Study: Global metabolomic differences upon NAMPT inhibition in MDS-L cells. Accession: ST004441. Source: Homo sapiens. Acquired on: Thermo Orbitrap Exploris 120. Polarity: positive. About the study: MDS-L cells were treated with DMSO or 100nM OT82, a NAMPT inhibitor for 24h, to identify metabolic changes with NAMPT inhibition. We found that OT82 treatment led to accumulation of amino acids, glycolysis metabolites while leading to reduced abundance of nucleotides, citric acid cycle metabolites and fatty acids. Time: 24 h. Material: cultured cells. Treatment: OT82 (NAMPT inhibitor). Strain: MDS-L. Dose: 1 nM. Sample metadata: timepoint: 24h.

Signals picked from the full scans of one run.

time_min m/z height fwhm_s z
4.27 133.927 5.6e4 4 -
4.27 96.045 3.5e4 2 -
4.28 205.928 1.3e5 4 -
4.28 133.975 1.2e5 2 -
4.28 294.863 9.8e4 5 -
4.28 128.971 7.5e4 14 -
4.28 213.960 5.4e4 5 -
4.28 186.076 5.2e4 4 -
4.28 231.970 4.9e4 2 -
4.28 247.468 4.6e4 4 -
4.28 148.473 3.8e4 2 -
4.28 98.537 3.5e4 5 -
4.28 154.475 3.5e4 3 -
4.28 295.871 5.8e4 7 -
4.28 236.957 5.0e4 6 -
4.28 209.013 3.9e4 2 -
4.28 143.959 1.5e5 3 -
4.28 119.517 1.3e5 2 -
4.28 185.965 1.1e5 4 -
4.28 200.991 7.1e4 2 -
4.28 104.030 6.6e4 5 -
4.28 94.547 6.1e4 3 -
4.28 77.500 5.6e4 3 -
4.28 107.522 4.0e4 4 -
4.29 221.941 9.0e4 7 -
4.29 251.929 4.5e4 1 -
4.29 145.990 4.3e4 9 -
4.29 155.967 4.0e4 13 -
4.29 86.506 3.7e4 2 -
4.29 154.486 3.7e4 3 -
4.29 163.133 3.4e4 1 -
4.29 243.899 3.1e4 3 -
4.29 113.029 1.3e5 3 -
4.29 118.029 6.1e4 4 -
4.29 89.003 6.1e4 3 -
4.29 176.950 4.8e4 1 -
4.29 173.960 3.9e4 2 -
4.30 100.014 2.5e5 3 -
4.30 101.020 5.1e4 17 -
4.30 188.458 5.0e4 8 -
4.30 78.500 4.6e4 2 -
4.30 85.029 3.2e4 2 -
4.30 99.011 4.7e5 1 -
4.30 119.029 2.4e5 2 -
4.30 91.009 7.8e4 1 -
4.30 578.926 5.3e4 14 -
4.30 198.001 4.7e4 4 -
4.30 130.979 4.3e4 3 -
4.30 132.066 3.9e4 3 -
4.30 275.960 3.0e4 4 -
4.31 187.960 5.9e4 12 -
4.31 288.892 5.3e4 2 -
4.31 140.981 5.2e4 5 -
4.31 233.470 5.2e4 4 -
4.31 336.935 3.9e4 4 -
4.31 72.937 8.6e4 4 -
4.31 172.996 7.3e4 8 -
4.31 106.022 5.0e4 3 -
4.31 114.066 4.1e4 2 -
4.31 98.499 2.9e4 2 -
4.32 114.526 5.8e4 4 -
4.32 79.997 3.4e4 2 -
4.32 331.916 5.1e4 7 -
4.33 166.004 6.3e4 8 -
4.33 78.500 5.6e4 2 -
4.33 200.991 4.9e4 7 -
4.33 130.086 4.7e4 7 -
4.33 130.979 4.3e4 3 -
4.33 172.990 5.7e4 8 -
4.33 143.959 1.4e5 5 -
4.33 113.029 9.5e4 1 -
4.33 249.957 6.4e4 5 -
4.33 96.011 5.5e4 4 -
4.33 288.891 4.9e4 2 -
4.33 163.491 4.7e4 2 -
4.33 138.495 3.1e4 8 -
4.33 283.910 3.0e4 3 -
4.33 201.984 3.0e4 2 -
4.33 255.939 2.8e4 2 -
4.34 181.996 1.4e5 5 -
4.34 187.957 4.1e4 8 -
4.34 337.439 3.8e4 5 -
4.34 249.970 3.3e4 7 -
4.34 115.050 3.0e4 6 -
4.34 251.929 2.7e4 2 -
4.34 224.465 7.0e4 4 -
4.34 140.981 5.1e4 2 -
4.34 71.029 4.9e4 8 -
4.34 306.892 4.4e4 11 -
4.34 104.522 4.0e4 2 -
4.34 357.448 3.7e4 2 -
4.34 231.970 3.6e4 3 -
4.35 119.514 4.0e4 4 -
4.35 179.991 3.9e4 9 -
4.35 89.011 9.3e4 6 -
4.35 247.468 5.2e4 8 -
4.35 120.026 4.5e4 4 -
4.35 224.012 3.8e4 2 -
4.36 119.029 1.8e5 6 -
4.36 113.030 1.0e5 2 -
4.36 106.022 5.2e4 2 -
4.36 119.517 4.7e4 8 -
4.36 131.162 2.9e4 3 -
4.36 101.012 1.1e5 4 -
4.36 117.982 4.9e4 9 -
4.36 107.521 3.4e4 2 -
4.37 87.506 5.0e4 9 -
4.37 92.014 4.2e4 7 -
4.37 139.003 3.6e4 2 -
4.37 130.979 4.0e4 3 -
4.37 206.938 3.2e4 10 -
4.37 370.355 3.1e4 3 -
4.37 92.005 2.9e4 3 -
4.37 156.991 3.3e5 1 -
4.37 301.976 3.7e4 4 -
4.38 117.028 4.0e4 6 -
4.38 149.023 3.3e4 2 -
4.38 345.894 3.2e4 6 -
4.38 104.030 2.8e4 2 -
4.38 89.002 4.4e4 8 -
4.38 201.008 4.0e4 10 -
4.38 339.860 2.7e4 3 -
4.39 149.988 1.2e5 9 -
4.39 101.012 1.1e5 3 -
4.39 97.992 4.4e4 20 -
4.39 139.018 2.7e4 3 -
4.39 106.022 3.4e4 2 -
4.39 222.112 3.2e4 2 -
4.39 170.986 3.0e4 3 -
4.40 94.546 5.6e4 3 -
4.40 83.039 5.2e4 7 -
4.40 96.011 4.1e4 3 -
4.40 86.060 3.6e4 2 -
4.40 154.486 3.1e4 2 -
4.40 283.910 3.1e4 3 -
4.40 318.792 3.0e4 3 -
4.40 112.520 1.6e5 3 -
4.40 133.927 3.3e4 17 -
4.40 279.159 3.0e4 3 -
4.40 127.075 2.9e4 3 -
4.41 145.050 4.7e5 13 -
4.41 99.011 4.1e5 6 -
4.41 286.892 3.3e4 4 -
4.41 86.506 3.3e4 4 -
4.41 169.006 2.8e4 2 -
4.41 142.086 2.7e4 8 -
4.42 100.014 2.9e5 7 -
4.42 143.959 1.0e5 1 -
4.42 318.908 5.5e4 9 -
4.42 91.543 3.0e4 5 -
4.42 108.962 2.8e4 3 -
4.42 113.029 7.2e4 6 -
4.42 91.024 3.7e4 3 -
4.42 179.064 3.6e4 5 -
4.42 172.991 3.4e4 8 -
4.42 252.937 3.3e4 2 -
4.42 417.212 3.1e4 2 -
4.42 160.097 3.1e4 1 -
4.42 79.018 3.1e5 10 -
4.42 101.011 7.5e4 4 -
4.42 172.152 3.2e4 9 -
4.42 173.165 2.7e4 2 -
4.43 96.045 4.3e4 6 -
4.43 194.118 4.2e4 4 -
4.43 132.531 3.7e4 2 -
4.43 130.979 2.8e4 3 -
4.43 115.050 2.8e4 3 -
4.44 143.959 1.0e5 3 -
4.44 105.520 2.7e5 17 -
4.44 107.020 1.9e5 13 -
4.44 84.960 3.2e4 3 -
4.45 112.520 1.5e5 3 -
4.45 101.012 1.2e5 2 -
4.45 94.547 3.9e4 7 -
4.45 117.982 2.9e4 3 -
4.45 119.536 2.8e4 2 -
4.45 97.534 3.3e4 2 -
4.46 153.091 3.9e4 2 -
4.46 119.029 1.2e5 2 -
4.46 98.016 1.0e5 11 -
4.46 295.871 3.0e4 4 -
4.46 173.081 2.7e4 4 -
4.47 354.932 4.0e4 17 -
4.47 78.500 4.5e4 2 -
4.47 301.976 3.1e4 4 -
4.48 112.520 1.1e5 2 -
4.48 100.513 6.9e4 22 -
4.48 120.026 2.9e4 5 -
4.48 156.991 2.6e5 3 -
4.48 143.959 8.9e4 2 -
4.48 79.498 2.7e4 4 -
4.49 121.065 3.9e5 17 -
4.49 181.996 7.2e4 1 -
4.49 201.976 3.8e4 11 -
4.49 519.139 3.2e4 6 -
4.49 122.964 3.0e4 8 -
4.50 78.500 4.0e4 5 -
4.50 234.947 3.3e4 4 -
4.50 106.022 2.8e4 4 -
4.50 70.013 2.8e5 12 -
